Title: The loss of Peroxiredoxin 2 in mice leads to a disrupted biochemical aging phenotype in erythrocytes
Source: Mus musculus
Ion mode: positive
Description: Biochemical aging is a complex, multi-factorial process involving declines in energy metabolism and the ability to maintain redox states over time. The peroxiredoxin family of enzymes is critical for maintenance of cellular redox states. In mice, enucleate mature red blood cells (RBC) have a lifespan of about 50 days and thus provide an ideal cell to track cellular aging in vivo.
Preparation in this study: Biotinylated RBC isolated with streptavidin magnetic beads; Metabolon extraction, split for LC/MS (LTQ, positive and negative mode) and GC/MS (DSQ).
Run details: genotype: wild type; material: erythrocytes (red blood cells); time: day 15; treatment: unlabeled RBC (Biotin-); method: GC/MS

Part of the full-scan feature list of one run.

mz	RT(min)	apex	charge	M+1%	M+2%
204.1	6.19	3.9e5	-	-	-
299.0	6.20	1.9e8	1	21	11
73.0	6.20	6.1e7	1	8	6
314.1	6.20	1.9e7	1	27	13
133.0	6.20	1.2e7	1	16	28
283.1	6.20	1.0e7	1	23	13
211.0	6.20	9.6e6	1	13	7
207.1	6.20	9.1e6	1	20	20
147.1	6.20	6.4e6	1	16	11
193.1	6.20	6.2e6	1	22	24
191.1	6.20	5.8e6	-	-	-
225.1	6.20	3.7e6	1	20	-
91.1	6.20	3.7e6	-	-	-
92.1	6.20	2.6e6	1	12	3
131.1	6.20	2.6e6	-	-	-
205.1	6.20	2.4e6	-	-	-
115.0	6.20	2.3e6	-	-	-
295.6	6.20	2.1e6	-	-	-
119.0	6.20	2.0e6	-	-	-
189.1	6.20	1.9e6	-	-	-
192.1	6.20	1.7e6	-	-	-
181.0	6.20	1.7e6	1	16	29
117.0	6.20	1.3e6	-	-	-
221.1	6.20	1.3e6	-	-	-
227.1	6.20	1.3e6	1	13	8
121.0	6.20	1.2e6	1	13	-
132.0	6.20	1.2e6	-	-	-
103.0	6.20	1.1e6	-	-	-
137.0	6.20	1.1e6	1	18	13
206.1	6.20	1.0e6	-	-	-
269.1	6.20	1.0e6	1	31	11
162.1	6.20	1.0e6	-	-	-
105.1	6.20	9.2e5	1	13	-
190.1	6.20	8.3e5	-	-	-
179.0	6.20	8.0e5	-	-	-
165.0	6.20	7.5e5	-	-	-
312.1	6.20	7.2e5	-	-	-
177.1	6.20	7.2e5	-	-	-
293.9	6.20	7.1e5	-	-	-
145.9	6.20	6.9e5	-	-	-
61.0	6.20	6.7e5	-	-	-
70.1	6.20	5.9e5	-	-	-
267.1	6.20	5.7e5	-	-	-
57.1	6.20	5.7e5	-	-	-
253.1	6.20	5.6e5	1	25	-
65.1	6.20	5.0e5	-	-	-
76.1	6.20	4.7e5	-	-	-
130.3	6.20	4.7e5	-	-	-
292.4	6.20	4.5e5	-	-	-
104.1	6.20	4.4e5	-	-	-
120.1	6.20	4.4e5	-	-	-
116.1	6.20	4.3e5	-	-	-
118.1	6.20	4.0e5	-	-	-
223.1	6.20	3.9e5	-	-	-
107.0	6.20	3.9e5	-	-	-
187.9	6.20	3.8e5	-	-	-
222.2	6.20	3.8e5	-	-	-
281.1	6.20	3.7e5	-	-	-
145.1	6.20	3.6e5	-	-	-
78.1	6.20	3.5e5	-	-	-
180.0	6.20	3.1e5	-	-	-
178.1	6.20	3.0e5	-	-	-
297.2	6.20	5.7e6	-	-	-
72.0	6.20	3.3e6	-	-	-
296.3	6.20	3.0e6	-	-	-
59.1	6.20	2.2e6	1	9	-
313.3	6.20	1.8e6	-	-	-
77.0	6.20	1.7e6	-	-	-
151.1	6.20	1.0e6	1	14	18
71.1	6.20	1.0e6	-	-	-
58.1	6.20	6.2e5	-	-	-
89.1	6.20	5.3e5	-	-	-
293.1	6.20	4.8e5	-	-	-
167.0	6.20	4.7e5	1	19	13
163.1	6.20	4.6e5	-	-	-
224.1	6.20	4.5e5	-	-	-
311.1	6.20	4.3e5	-	-	-
255.1	6.20	4.3e5	1	18	15
123.0	6.20	4.2e5	1	4	11
90.1	6.20	3.6e5	-	-	-
55.1	6.20	3.4e5	-	-	-
188.3	6.20	3.3e5	-	-	-
127.1	6.23	5.3e5	-	-	-
69.1	6.23	3.0e5	-	-	-
170.2	6.23	5.0e5	1	17	8
73.0	6.41	2.0e6	-	-	-
72.3	6.41	3.1e5	-	-	-
142.1	6.43	2.1e6	1	15	6
112.1	6.45	1.5e6	1	10	-
224.1	6.45	5.6e5	1	11	-
56.1	6.46	5.6e5	-	-	-
98.1	6.46	4.3e5	-	-	-
69.0	6.46	3.5e5	-	-	-
341.1	6.46	3.5e5	1	27	30
174.2	6.50	4.1e5	-	-	-
282.1	6.54	3.2e5	-	-	-
77.1	6.54	3.2e5	-	-	-
72.5	6.59	3.9e5	-	-	-
295.1	6.75	4.4e5	1	30	-
72.1	6.75	3.5e5	-	-	-
73.0	6.76	4.4e6	1	9	-
207.1	6.76	2.6e6	1	21	12
299.1	6.77	3.3e5	1	33	14
281.1	6.77	3.1e5	-	-	-
75.1	6.78	2.9e5	-	-	-
218.2	6.91	1.6e6	1	20	13
73.0	6.91	3.5e6	1	10	14
204.2	6.91	2.9e6	1	21	10
147.1	6.91	8.5e5	1	19	14
188.1	6.91	3.3e5	-	-	-
100.1	6.91	3.0e5	-	-	-
72.2	6.92	3.7e5	-	-	-
241.2	6.92	2.2e6	1	18	10
256.2	6.92	5.6e5	1	19	-
72.1	7.04	3.4e5	-	-	-
216.1	7.04	3.8e5	1	12	-
72.2	7.04	3.2e5	-	-	-
112.2	7.10	5.4e5	1	10	-
112.1	7.10	6.2e5	1	9	-
96.1	7.10	3.7e5	1	10	14
73.0	7.11	1.6e6	1	9	-
218.2	7.11	6.3e5	-	-	-
219.1	7.11	5.4e5	1	23	27
117.1	7.11	4.4e5	1	10	-
86.2	7.12	3.2e5	1	10	-
126.1	7.41	1.5e6	1	12	1
125.7	7.41	6.0e5	-	-	-
72.6	7.49	3.3e5	-	-	-
72.1	7.75	3.0e5	-	-	-
281.1	7.76	2.9e5	-	-	-
151.1	7.82	3.5e5	1	16	-
90.4	7.83	4.4e5	-	-	-
92.1	7.83	3.7e6	1	7	1
91.1	7.83	3.4e6	-	-	-
190.2	7.83	1.0e6	1	23	8
57.1	7.83	5.5e5	-	-	-
105.2	7.83	3.5e5	-	-	-
77.1	7.83	3.1e5	-	-	-
73.0	7.84	2.5e6	1	8	-
281.1	7.84	1.3e6	1	29	20
147.1	7.84	9.5e5	-	-	-
133.1	7.84	3.1e5	-	-	-
73.1	7.89	1.9e6	1	9	16
147.1	7.89	9.4e5	1	17	9
196.1	8.08	8.0e6	1	18	5
73.0	8.08	3.4e6	1	10	12
147.1	8.08	9.6e5	-	-	-
195.1	8.08	6.0e5	-	-	-
270.2	8.08	4.5e5	1	28	-
194.2	8.08	4.1e5	-	-	-
77.0	8.08	5.7e5	-	-	-
218.1	8.12	5.8e5	1	22	18
232.1	8.12	3.3e6	1	19	9
100.1	8.12	6.2e5	1	14	8
72.2	8.12	4.4e5	-	-	-
202.2	8.12	4.2e5	-	-	-
231.4	8.12	3.4e5	-	-	-
73.0	8.13	3.5e6	1	11	15
156.1	8.15	4.1e6	1	11	5
147.1	8.15	1.1e6	1	14	-
230.1	8.15	3.8e5	-	-	-
73.0	8.16	2.8e6	1	11	-
258.2	8.16	3.9e5	1	13	8
155.4	8.16	3.5e5	-	-	-
154.8	8.16	3.0e5	-	-	-
73.1	8.67	5.0e5	-	-	-
142.2	8.80	8.0e5	1	11	6
70.1	8.80	3.4e5	-	-	-
246.2	8.83	2.3e6	1	18	13
147.1	8.83	9.1e5	-	-	-
128.0	8.83	5.5e5	-	-	-
156.1	8.83	4.1e5	1	19	7
146.5	8.83	3.3e5	-	-	-
245.3	8.83	3.2e5	-	-	-
73.0	8.83	2.7e6	1	9	19
72.1	8.83	2.9e5	-	-	-
73.1	9.09	9.0e5	1	9	-
451.2	9.09	7.6e5	1	44	24
218.3	9.30	7.4e5	1	16	-
92.1	9.30	2.8e6	1	8	1
91.1	9.30	2.7e6	-	-	-
105.1	9.30	2.9e5	-	-	-
73.0	9.36	4.3e6	1	10	11
277.2	9.36	3.9e6	1	24	7
292.3	9.36	1.3e6	1	25	6
57.2	9.36	6.4e5	1	8	10
221.2	9.36	5.9e5	1	23	8
293.2	9.36	4.0e5	1	20	9
72.1	9.36	3.8e5	-	-	-
72.6	9.42	2.9e5	-	-	-
260.3	9.47	3.1e5	1	22	9
227.2	9.57	1.8e6	1	26	12
147.1	9.57	1.6e6	1	14	9
156.1	9.57	5.2e5	1	12	-
317.2	9.57	4.2e5	1	30	-
216.2	9.57	3.5e5	-	-	-
188.2	9.57	3.0e5	1	20	16
73.0	9.57	3.5e6	1	10	14
203.2	9.57	1.1e6	1	22	13
128.1	9.57	4.7e5	1	17	15
